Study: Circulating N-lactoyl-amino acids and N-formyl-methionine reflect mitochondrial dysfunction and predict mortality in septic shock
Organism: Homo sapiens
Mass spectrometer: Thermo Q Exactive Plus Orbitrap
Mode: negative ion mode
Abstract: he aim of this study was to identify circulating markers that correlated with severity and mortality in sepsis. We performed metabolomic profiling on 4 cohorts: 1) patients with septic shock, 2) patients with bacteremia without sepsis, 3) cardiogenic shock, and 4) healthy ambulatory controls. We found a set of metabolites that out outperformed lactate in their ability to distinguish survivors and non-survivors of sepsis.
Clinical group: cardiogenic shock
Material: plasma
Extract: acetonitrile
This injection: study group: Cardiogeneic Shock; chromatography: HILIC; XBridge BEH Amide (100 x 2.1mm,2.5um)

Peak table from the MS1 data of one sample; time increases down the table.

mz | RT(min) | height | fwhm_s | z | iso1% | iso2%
362.065 | 3.98 | 1.1e5 | 5 | - | - | -
323.161 | 3.98 | 7.9e4 | 8 | - | - | -
330.754 | 3.98 | 6.7e4 | 9 | - | - | -
329.923 | 3.98 | 5.7e4 | 15 | - | - | -
168.836 | 3.98 | 5.5e4 | 12 | - | - | -
116.018 | 3.98 | 5.1e4 | 5 | - | - | -
214.837 | 3.98 | 4.8e4 | 7 | - | - | -
357.159 | 3.98 | 4.5e4 | 6 | - | - | -
228.028 | 3.98 | 4.4e4 | 5 | - | - | -
116.072 | 3.98 | 3.9e4 | 6 | - | - | -
269.140 | 3.98 | 3.8e4 | 6 | - | - | -
230.997 | 4.00 | 2.9e5 | 6 | - | - | -
175.098 | 4.00 | 2.2e5 | 6 | - | - | -
223.040 | 4.00 | 9.2e4 | 5 | - | - | -
109.041 | 4.00 | 9.1e4 | 25 | - | - | -
178.018 | 4.00 | 7.8e4 | 5 | - | - | -
305.103 | 4.02 | 1.7e5 | 5 | - | - | -
174.023 | 4.02 | 1.4e5 | 5 | - | - | -
259.119 | 4.02 | 1.2e5 | 5 | - | - | -
250.982 | 4.02 | 8.4e4 | 7 | - | - | -
127.001 | 4.02 | 7.7e4 | 14 | - | - | -
187.073 | 4.02 | 6.8e4 | 5 | - | - | -
171.066 | 4.02 | 6.3e4 | 8 | - | - | -
179.038 | 4.02 | 5.6e4 | 17 | - | - | -
685.928 | 4.02 | 5.6e4 | 5 | - | - | -
132.020 | 4.02 | 3.9e4 | 8 | - | - | -
227.104 | 4.04 | 7.4e5 | 5 | - | - | -
133.051 | 4.04 | 5.7e5 | 6 | - | - | -
118.918 | 4.04 | 2.0e5 | 42 | - | - | -
98.949 | 4.04 | 1.8e5 | 23 | - | - | -
282.989 | 4.04 | 1.4e5 | 6 | - | - | -
100.946 | 4.04 | 7.6e4 | 16 | - | - | -
245.114 | 4.04 | 6.1e4 | 6 | - | - | -
228.065 | 4.04 | 5.3e4 | 5 | - | - | -
121.030 | 4.06 | 8.2e5 | 8 | - | - | -
239.059 | 4.06 | 7.8e5 | 6 | 1 | 12 | 41
84.951 | 4.06 | 6.0e5 | 21 | - | - | -
243.018 | 4.06 | 5.7e5 | 6 | - | - | -
539.250 | 4.06 | 4.9e5 | 6 | 1 | 32 | -
443.156 | 4.06 | 4.7e5 | 7 | 1 | 23 | -
263.038 | 4.06 | 3.9e5 | 6 | - | - | -
116.051 | 4.06 | 3.6e5 | 6 | - | - | -
487.113 | 4.06 | 2.3e5 | 5 | - | - | -
182.032 | 4.06 | 2.0e5 | 13 | - | - | -
204.080 | 4.06 | 1.8e5 | 5 | - | - | -
376.959 | 4.06 | 1.7e5 | 9 | - | - | -
371.105 | 4.06 | 1.7e5 | 28 | - | - | -
142.910 | 4.06 | 1.0e5 | 16 | - | - | -
323.081 | 4.06 | 9.7e4 | 5 | - | - | -
391.021 | 4.06 | 9.2e4 | 17 | - | - | -
142.066 | 4.06 | 9.1e4 | 5 | - | - | -
283.119 | 4.06 | 7.9e4 | 7 | - | - | -
167.932 | 4.06 | 7.9e4 | 16 | - | - | -
342.078 | 4.06 | 5.1e4 | 5 | - | - | -
273.986 | 4.08 | 6.7e5 | 9 | - | - | -
541.266 | 4.08 | 5.7e5 | 6 | - | - | -
319.000 | 4.08 | 4.1e5 | 8 | - | - | -
400.098 | 4.08 | 3.9e5 | 5 | - | - | -
320.997 | 4.08 | 3.0e5 | 7 | - | - | -
250.073 | 4.08 | 2.5e5 | 13 | - | - | -
378.956 | 4.08 | 2.3e5 | 6 | - | - | -
247.063 | 4.08 | 2.3e5 | 7 | - | - | -
147.030 | 4.08 | 2.1e5 | 11 | - | - | -
303.012 | 4.08 | 1.8e5 | 10 | - | - | -
259.013 | 4.08 | 1.7e5 | 12 | - | - | -
238.055 | 4.08 | 1.5e5 | 10 | - | - | -
394.929 | 4.08 | 9.2e4 | 6 | - | - | -
336.971 | 4.08 | 7.6e4 | 5 | - | - | -
438.912 | 4.08 | 6.3e4 | 5 | - | - | -
291.996 | 4.10 | 6.7e5 | 9 | - | - | -
360.077 | 4.10 | 6.7e5 | 7 | - | - | -
263.093 | 4.10 | 6.5e5 | 6 | - | - | -
174.037 | 4.10 | 6.3e5 | 9 | - | - | -
288.986 | 4.10 | 5.3e5 | 8 | - | - | -
260.082 | 4.10 | 5.0e5 | 6 | - | - | -
270.976 | 4.10 | 4.7e5 | 7 | - | - | -
171.027 | 4.10 | 4.0e5 | 10 | - | - | -
153.042 | 4.10 | 3.0e5 | 6 | - | - | -
291.000 | 4.10 | 2.0e5 | 6 | - | - | -
272.989 | 4.10 | 1.8e5 | 10 | - | - | -
359.080 | 4.10 | 1.8e5 | 7 | - | - | -
286.022 | 4.10 | 1.7e5 | 8 | - | - | -
287.990 | 4.10 | 1.6e5 | 9 | - | - | -
342.066 | 4.10 | 1.5e5 | 5 | - | - | -
343.067 | 4.10 | 1.3e5 | 9 | - | - | -
283.012 | 4.10 | 1.3e5 | 6 | - | - | -
122.025 | 4.10 | 1.1e5 | 65 | - | - | -
269.979 | 4.10 | 1.1e5 | 8 | - | - | -
292.996 | 4.10 | 1.0e5 | 9 | - | - | -
200.048 | 4.10 | 9.7e4 | 9 | - | - | -
118.031 | 4.12 | 8.1e5 | 9 | - | - | -
182.066 | 4.12 | 7.7e5 | 7 | - | - | -
207.058 | 4.12 | 7.5e5 | 7 | - | - | -
261.007 | 4.12 | 7.1e5 | 6 | - | - | -
256.103 | 4.12 | 6.2e5 | 7 | - | - | -
185.076 | 4.12 | 6.2e5 | 6 | - | - | -
93.039 | 4.12 | 5.8e5 | 7 | - | - | -
115.020 | 4.12 | 5.5e5 | 9 | - | - | -
593.334 | 4.12 | 5.4e5 | 7 | 1 | 27 | -
71.014 | 4.12 | 5.1e5 | 7 | - | - | -
74.024 | 4.12 | 4.8e5 | 7 | - | - | -
357.067 | 4.12 | 4.3e5 | 7 | - | - | -
217.030 | 4.12 | 4.2e5 | 8 | - | - | -
164.066 | 4.12 | 4.1e5 | 7 | - | - | -
174.077 | 4.12 | 4.0e5 | 6 | - | - | -
144.045 | 4.12 | 3.7e5 | 10 | - | - | -
179.056 | 4.12 | 3.4e5 | 7 | - | - | -
253.093 | 4.12 | 3.4e5 | 7 | - | - | -
195.066 | 4.12 | 3.2e5 | 6 | - | - | -
279.012 | 4.12 | 2.9e5 | 6 | - | - | -
132.868 | 4.12 | 2.4e5 | 6 | - | - | -
149.993 | 4.12 | 2.0e5 | 10 | - | - | -
128.011 | 4.12 | 1.9e5 | 7 | - | - | -
302.000 | 4.12 | 1.8e5 | 8 | - | - | -
277.074 | 4.12 | 1.7e5 | 8 | - | - | -
115.921 | 4.12 | 1.7e5 | 15 | - | - | -
164.141 | 4.12 | 1.6e5 | 7 | - | - | -
305.009 | 4.12 | 1.5e5 | 8 | - | - | -
225.022 | 4.12 | 1.2e5 | 6 | - | - | -
226.019 | 4.12 | 1.2e5 | 7 | - | - | -
311.083 | 4.12 | 1.2e5 | 6 | - | - | -
134.897 | 4.12 | 1.1e5 | 9 | - | - | -
436.914 | 4.12 | 1.1e5 | 8 | - | - | -
274.985 | 4.12 | 1.1e5 | 5 | - | - | -
151.990 | 4.12 | 1.0e5 | 10 | - | - | -
691.376 | 4.12 | 9.1e4 | 6 | - | - | -
283.030 | 4.12 | 9.1e4 | 7 | - | - | -
380.953 | 4.12 | 8.5e4 | 11 | - | - | -
328.152 | 4.14 | 6.1e5 | 6 | - | - | -
559.297 | 4.14 | 5.2e5 | 6 | 1 | 27 | -
279.099 | 4.14 | 4.4e5 | 7 | - | - | -
164.065 | 4.14 | 4.2e5 | 8 | - | - | -
146.061 | 4.14 | 3.9e5 | 8 | - | - | -
309.086 | 4.14 | 3.5e5 | 7 | - | - | -
603.324 | 4.14 | 3.5e5 | 6 | - | - | -
267.109 | 4.14 | 3.1e5 | 5 | - | - | -
428.157 | 4.14 | 2.3e5 | 6 | - | - | -
222.030 | 4.14 | 2.2e5 | 6 | - | - | -
591.319 | 4.14 | 2.1e5 | 8 | - | - | -
165.069 | 4.14 | 2.0e5 | 8 | - | - | -
117.034 | 4.14 | 2.0e5 | 9 | - | - | -
647.350 | 4.14 | 1.9e5 | 6 | - | - | -
307.140 | 4.14 | 1.8e5 | 13 | - | - | -
114.024 | 4.14 | 1.6e5 | 8 | - | - | -
328.141 | 4.14 | 1.2e5 | 6 | - | - | -
629.312 | 4.14 | 1.2e5 | 9 | - | - | -
246.075 | 4.14 | 1.2e5 | 9 | - | - | -
356.070 | 4.14 | 1.1e5 | 7 | - | - | -
176.002 | 4.14 | 1.1e5 | 6 | - | - | -
171.103 | 4.14 | 8.8e4 | 7 | - | - | -
442.142 | 4.14 | 6.7e4 | 30 | - | - | -
185.043 | 4.16 | 8.1e5 | 7 | - | - | -
117.056 | 4.16 | 6.5e5 | 10 | - | - | -
627.375 | 4.16 | 6.3e5 | 6 | 1 | 37 | -
218.064 | 4.16 | 6.1e5 | 7 | - | - | -
196.082 | 4.16 | 4.8e5 | 7 | - | - | -
160.040 | 4.16 | 4.8e5 | 8 | - | - | -
229.069 | 4.16 | 4.8e5 | 6 | - | - | -
207.087 | 4.16 | 3.9e5 | 7 | - | - | -
205.078 | 4.16 | 3.1e5 | 7 | - | - | -
364.128 | 4.16 | 2.9e5 | 5 | - | - | -
164.002 | 4.16 | 1.6e5 | 8 | - | - | -
216.083 | 4.16 | 1.4e5 | 5 | - | - | -
643.318 | 4.16 | 1.1e5 | 5 | - | - | -
235.039 | 4.18 | 2.6e5 | 3 | - | - | -
599.292 | 4.18 | 1.5e5 | 5 | - | - | -
201.802 | 4.20 | 4.8e5 | 8 | - | - | -
280.083 | 4.20 | 3.4e5 | 3 | - | - | -
160.842 | 4.20 | 1.7e5 | 5 | - | - | -
162.839 | 4.20 | 1.7e5 | 5 | - | - | -
202.072 | 4.20 | 1.3e5 | 13 | - | - | -
154.062 | 4.22 | 6.6e5 | 7 | - | - | -
221.006 | 4.22 | 5.8e5 | 7 | - | - | -
279.087 | 4.22 | 5.7e5 | 6 | 1 | 12 | -
285.146 | 4.22 | 3.2e5 | 12 | - | - | -
119.947 | 4.22 | 2.8e5 | 25 | - | - | -
290.068 | 4.22 | 2.3e5 | 6 | - | - | -
463.196 | 4.22 | 2.0e5 | 5 | - | - | -
507.221 | 4.22 | 1.5e5 | 5 | - | - | -
555.266 | 4.22 | 1.5e5 | 5 | - | - | -
121.944 | 4.22 | 1.1e5 | 26 | - | - | -
177.016 | 4.22 | 8.8e4 | 6 | - | - | -
300.068 | 4.22 | 8.0e4 | 29 | - | - | -
130.066 | 4.22 | 6.8e4 | 6 | - | - | -
151.040 | 4.22 | 5.8e4 | 20 | - | - | -
208.935 | 4.24 | 8.1e5 | 8 | - | - | -
129.019 | 4.24 | 5.9e5 | 7 | - | - | -
190.072 | 4.24 | 5.5e5 | 5 | - | - | -
338.088 | 4.24 | 5.4e5 | 5 | - | - | -
159.077 | 4.24 | 5.3e5 | 5 | - | - | -
268.801 | 4.24 | 4.1e5 | 7 | - | - | -
99.009 | 4.24 | 4.0e5 | 6 | - | - | -
261.088 | 4.24 | 3.8e5 | 5 | - | - | -
419.169 | 4.24 | 3.0e5 | 5 | - | - | -
270.798 | 4.24 | 2.5e5 | 9 | - | - | -
174.017 | 4.24 | 2.4e5 | 5 | - | - | -
330.919 | 4.24 | 2.2e5 | 6 | - | - | -
167.013 | 4.24 | 1.7e5 | 5 | - | - | -
223.098 | 4.24 | 1.5e5 | 6 | - | - | -
113.061 | 4.24 | 1.2e5 | 7 | - | - | -
284.775 | 4.24 | 1.2e5 | 9 | - | - | -
212.839 | 4.24 | 1.1e5 | 8 | - | - | -
336.657 | 4.24 | 1.1e5 | 7 | - | - | -
100.004 | 4.24 | 1.1e5 | 58 | - | - | -
146.966 | 4.24 | 1.0e5 | 14 | - | - | -
272.795 | 4.24 | 1.0e5 | 5 | - | - | -
181.000 | 4.24 | 8.9e4 | 17 | - | - | -
103.052 | 4.24 | 8.9e4 | 5 | - | - | -
328.756 | 4.24 | 8.3e4 | 6 | - | - | -
197.051 | 4.24 | 8.2e4 | 10 | - | - | -
159.056 | 4.24 | 7.6e4 | 7 | - | - | -
110.899 | 4.24 | 7.4e4 | 8 | - | - | -
175.097 | 4.24 | 6.0e4 | 9 | - | - | -
185.022 | 4.26 | 7.3e5 | 6 | - | - | -
212.091 | 4.26 | 7.2e5 | 7 | - | - | -
325.096 | 4.26 | 6.7e5 | 6 | - | - | -
158.082 | 4.26 | 6.3e5 | 7 | - | - | -
182.049 | 4.26 | 5.1e5 | 6 | - | - | -
553.229 | 4.26 | 3.7e5 | 6 | 1 | 34 | -
210.932 | 4.26 | 3.6e5 | 7 | - | - | -
186.077 | 4.26 | 2.5e5 | 7 | - | - | -
251.129 | 4.26 | 2.0e5 | 7 | - | - | -
187.019 | 4.26 | 2.0e5 | 7 | - | - | -
283.164 | 4.26 | 1.7e5 | 5 | - | - | -
208.845 | 4.26 | 1.7e5 | 9 | - | - | -
229.048 | 4.26 | 1.3e5 | 7 | - | - | -
169.834 | 4.26 | 1.3e5 | 5 | - | - | -
167.837 | 4.26 | 1.3e5 | 5 | - | - | -
455.229 | 4.26 | 1.3e5 | 5 | - | - | -
326.760 | 4.26 | 1.3e5 | 7 | - | - | -
250.982 | 4.26 | 1.1e5 | 8 | - | - | -
253.019 | 4.26 | 1.0e5 | 7 | - | - | -
228.065 | 4.26 | 9.6e4 | 6 | - | - | -
275.036 | 4.26 | 8.5e4 | 21 | - | - | -
314.906 | 4.26 | 6.2e4 | 6 | - | - | -
181.051 | 4.26 | 5.9e4 | 6 | - | - | -
148.991 | 4.26 | 5.1e4 | 7 | - | - | -
304.123 | 4.28 | 6.9e5 | 6 | 1 | 17 | -
269.140 | 4.28 | 4.3e5 | 7 | 1 | 17 | -
233.078 | 4.28 | 4.1e5 | 7 | - | - | -
91.032 | 4.28 | 3.8e5 | 7 | - | - | -
143.046 | 4.28 | 2.8e5 | 7 | - | - | -
599.224 | 4.28 | 2.2e5 | 6 | - | - | -
214.058 | 4.28 | 2.1e5 | 5 | - | - | -
170.080 | 4.28 | 1.6e5 | 7 | - | - | -
296.074 | 4.28 | 1.4e5 | 6 | - | - | -
188.093 | 4.28 | 1.1e5 | 5 | - | - | -
172.958 | 4.28 | 1.1e5 | 17 | - | - | -
134.047 | 4.28 | 9.3e4 | 36 | - | - | -
259.155 | 4.28 | 9.2e4 | 5 | - | - | -
320.077 | 4.28 | 7.1e4 | 7 | - | - | -
283.069 | 4.28 | 7.0e4 | 9 | - | - | -
115.051 | 4.28 | 5.0e4 | 12 | - | - | -
306.058 | 4.30 | 4.1e5 | 7 | 1 | 13 | -
91.051 | 4.30 | 3.8e5 | 6 | - | - | -
103.015 | 4.30 | 2.9e5 | 5 | - | - | -
188.010 | 4.30 | 8.6e4 | 5 | - | - | -
170.833 | 4.30 | 8.5e4 | 20 | - | - | -
775.847 | 4.30 | 8.4e4 | 6 | - | - | -
249.113 | 4.30 | 7.7e4 | 6 | - | - | -
396.953 | 4.30 | 6.3e4 | 6 | - | - | -
316.995 | 4.30 | 5.5e4 | 5 | - | - | -
145.014 | 4.30 | 5.0e4 | 20 | - | - | -
416.938 | 4.30 | 3.9e4 | 6 | - | - | -
301.021 | 4.32 | 6.3e5 | 7 | 1 | 8 | 33
487.132 | 4.32 | 3.4e5 | 6 | - | - | -
253.108 | 4.32 | 3.1e5 | 7 | - | - | -
379.034 | 4.32 | 2.9e5 | 6 | - | - | -
124.002 | 4.32 | 2.0e5 | 46 | - | - | -
279.039 | 4.32 | 1.8e5 | 6 | - | - | -
244.060 | 4.32 | 1.6e5 | 7 | - | - | -
271.155 | 4.32 | 1.3e5 | 7 | - | - | -
201.088 | 4.32 | 1.0e5 | 5 | - | - | -
401.016 | 4.32 | 9.4e4 | 5 | - | - | -
216.045 | 4.32 | 9.0e4 | 5 | - | - | -
358.980 | 4.32 | 7.7e4 | 7 | - | - | -
110.025 | 4.32 | 7.3e4 | 17 | - | - | -
329.021 | 4.32 | 6.6e4 | 5 | - | - | -
360.977 | 4.32 | 5.9e4 | 6 | - | - | -
251.114 | 4.34 | 4.9e5 | 5 | - | - | -
139.026 | 4.34 | 4.4e5 | 5 | - | - | -
327.024 | 4.34 | 2.4e5 | 7 | - | - | -
271.130 | 4.34 | 1.6e5 | 5 | - | - | -
265.044 | 4.34 | 1.2e5 | 7 | - | - | -
261.125 | 4.34 | 6.8e4 | 5 | - | - | -
102.038 | 4.34 | 6.4e4 | 50 | - | - | -
325.066 | 4.34 | 5.6e4 | 5 | - | - | -
383.024 | 4.34 | 3.9e4 | 6 | - | - | -
140.010 | 4.36 | 7.8e5 | 10 | - | - | -
427.085 | 4.36 | 3.9e5 | 7 | 1 | 19 | -
184.013 | 4.36 | 3.0e5 | 10 | - | - | -
97.005 | 4.36 | 2.8e5 | 10 | - | - | -
96.021 | 4.36 | 2.7e5 | 11 | - | - | -
384.080 | 4.36 | 1.6e5 | 7 | - | - | -
449.068 | 4.36 | 1.1e5 | 5 | - | - | -
294.113 | 4.36 | 5.4e4 | 5 | - | - | -
244.083 | 4.38 | 5.4e5 | 6 | - | - | -
254.080 | 4.38 | 4.9e5 | 7 | - | - | -
389.021 | 4.38 | 3.3e5 | 7 | - | - | -
298.933 | 4.38 | 2.5e5 | 10 | - | - | -
231.068 | 4.38 | 2.5e5 | 6 | - | - | -
256.077 | 4.38 | 1.9e5 | 6 | - | - | -
367.039 | 4.38 | 1.7e5 | 6 | - | - | -
227.129 | 4.38 | 1.3e5 | 20 | - | - | -
231.099 | 4.38 | 1.1e5 | 8 | - | - | -
280.059 | 4.38 | 1.1e5 | 5 | - | - | -
300.952 | 4.38 | 7.5e4 | 6 | - | - | -
223.061 | 4.38 | 7.3e4 | 7 | - | - | -
230.072 | 4.38 | 7.2e4 | 5 | - | - | -
363.105 | 4.38 | 5.8e4 | 6 | - | - | -
258.098 | 4.38 | 4.6e4 | 5 | - | - | -
504.939 | 4.38 | 4.5e4 | 5 | - | - | -
240.975 | 4.40 | 6.5e5 | 10 | - | - | -
613.359 | 4.40 | 6.5e5 | 6 | 1 | 39 | -
220.063 | 4.40 | 4.9e5 | 7 | 1 | 10 | -
176.994 | 4.40 | 4.7e5 | 8 | - | - | -
217.053 | 4.40 | 3.6e5 | 7 | - | - | -
242.972 | 4.40 | 2.0e5 | 11 | - | - | -
207.088 | 4.40 | 1.8e5 | 6 | - | - | -
527.213 | 4.40 | 1.7e5 | 11 | 1 | 38 | -
325.040 | 4.40 | 1.5e5 | 5 | - | - | -
300.930 | 4.40 | 1.5e5 | 11 | - | - | -
219.066 | 4.40 | 1.3e5 | 6 | - | - | -
446.980 | 4.40 | 1.3e5 | 7 | - | - | -
200.104 | 4.40 | 1.1e5 | 11 | - | - | -
170.083 | 4.40 | 1.1e5 | 8 | - | - | -
300.040 | 4.40 | 9.4e4 | 8 | - | - | -
281.034 | 4.40 | 8.8e4 | 5 | - | - | -
300.986 | 4.40 | 8.5e4 | 5 | - | - | -
322.077 | 4.40 | 8.2e4 | 6 | - | - | -
539.250 | 4.40 | 8.1e4 | 10 | - | - | -
307.091 | 4.40 | 7.5e4 | 6 | - | - | -
319.166 | 4.40 | 6.5e4 | 7 | - | - | -
157.062 | 4.40 | 6.4e4 | 27 | - | - | -
220.887 | 4.40 | 4.7e4 | 23 | - | - | -
203.093 | 4.40 | 4.7e4 | 11 | - | - | -
234.952 | 4.40 | 4.6e4 | 6 | - | - | -
184.073 | 4.40 | 3.9e4 | 6 | - | - | -
284.268 | 4.40 | 3.7e4 | 29 | - | - | -
154.062 | 4.42 | 7.0e5 | 6 | - | - | -
147.066 | 4.42 | 3.9e5 | 11 | - | - | -
246.067 | 4.42 | 3.7e5 | 5 | - | - | -
223.009 | 4.42 | 3.7e5 | 6 | - | - | -
194.906 | 4.42 | 3.6e5 | 19 | - | - | -
72.993 | 4.42 | 3.0e5 | 8 | - | - | -
318.997 | 4.42 | 2.9e5 | 6 | - | - | -
144.030 | 4.42 | 2.4e5 | 7 | - | - | -
282.068 | 4.42 | 2.2e5 | 6 | - | - | -
277.074 | 4.42 | 2.0e5 | 6 | - | - | -
261.029 | 4.42 | 2.0e5 | 5 | - | - | -
269.036 | 4.42 | 1.9e5 | 7 | - | - | -
252.065 | 4.42 | 1.7e5 | 5 | - | - | -
271.033 | 4.42 | 1.5e5 | 8 | - | - | -
178.991 | 4.42 | 1.4e5 | 8 | - | - | -
356.892 | 4.42 | 1.1e5 | 12 | - | - | -
265.056 | 4.42 | 9.7e4 | 10 | - | - | -
318.000 | 4.42 | 9.0e4 | 8 | - | - | -
222.012 | 4.42 | 8.7e4 | 5 | - | - | -
201.038 | 4.42 | 7.6e4 | 8 | - | - | -
267.994 | 4.42 | 6.6e4 | 11 | - | - | -
429.177 | 4.42 | 5.9e4 | 10 | - | - | -
145.031 | 4.42 | 5.4e4 | 6 | - | - | -
198.976 | 4.42 | 4.8e4 | 16 | - | - | -
227.202 | 4.42 | 4.7e4 | 40 | - | - | -
235.056 | 4.42 | 3.9e4 | 5 | - | - | -
212.091 | 4.44 | 6.6e5 | 7 | - | - | -
208.935 | 4.44 | 5.8e5 | 7 | - | - | -
233.026 | 4.44 | 5.4e5 | 6 | - | - | -
288.091 | 4.44 | 5.1e5 | 6 | 1 | 11 | -
158.082 | 4.44 | 4.9e5 | 7 | - | - | -
195.064 | 4.44 | 4.4e5 | 6 | - | - | -
155.108 | 4.44 | 3.5e5 | 7 | - | - | -
210.932 | 4.44 | 3.0e5 | 7 | - | - | -
225.113 | 4.44 | 2.3e5 | 14 | - | - | -
235.023 | 4.44 | 2.0e5 | 6 | - | - | -
185.022 | 4.44 | 1.9e5 | 6 | - | - | -
152.058 | 4.44 | 1.4e5 | 6 | - | - | -
358.889 | 4.44 | 1.2e5 | 10 | - | - | -
283.164 | 4.44 | 1.1e5 | 6 | - | - | -
115.921 | 4.44 | 1.0e5 | 7 | - | - | -
250.981 | 4.44 | 1.0e5 | 10 | - | - | -
330.919 | 4.44 | 9.1e4 | 6 | - | - | -
270.798 | 4.44 | 8.4e4 | 6 | - | - | -
168.836 | 4.44 | 5.9e4 | 19 | - | - | -
117.929 | 4.44 | 5.7e4 | 20 | - | - | -
202.072 | 4.44 | 5.0e4 | 10 | - | - | -
140.035 | 4.44 | 4.8e4 | 32 | - | - | -
173.004 | 4.44 | 4.6e4 | 7 | - | - | -
169.834 | 4.44 | 4.6e4 | 5 | - | - | -
416.848 | 4.44 | 4.5e4 | 8 | - | - | -
167.932 | 4.44 | 4.5e4 | 7 | - | - | -
124.991 | 4.44 | 4.4e4 | 12 | - | - | -
483.151 | 4.45 | 8.1e5 | 6 | 1 | 20 | -
229.119 | 4.45 | 3.3e5 | 5 | - | - | -
172.062 | 4.45 | 3.1e5 | 5 | - | - | -
188.046 | 4.45 | 2.1e5 | 6 | - | - | -
219.078 | 4.45 | 2.0e5 | 8 | - | - | -
257.140 | 4.45 | 2.0e5 | 7 | - | - | -
259.130 | 4.45 | 1.9e5 | 6 | - | - | -
309.086 | 4.45 | 1.9e5 | 6 | - | - | -
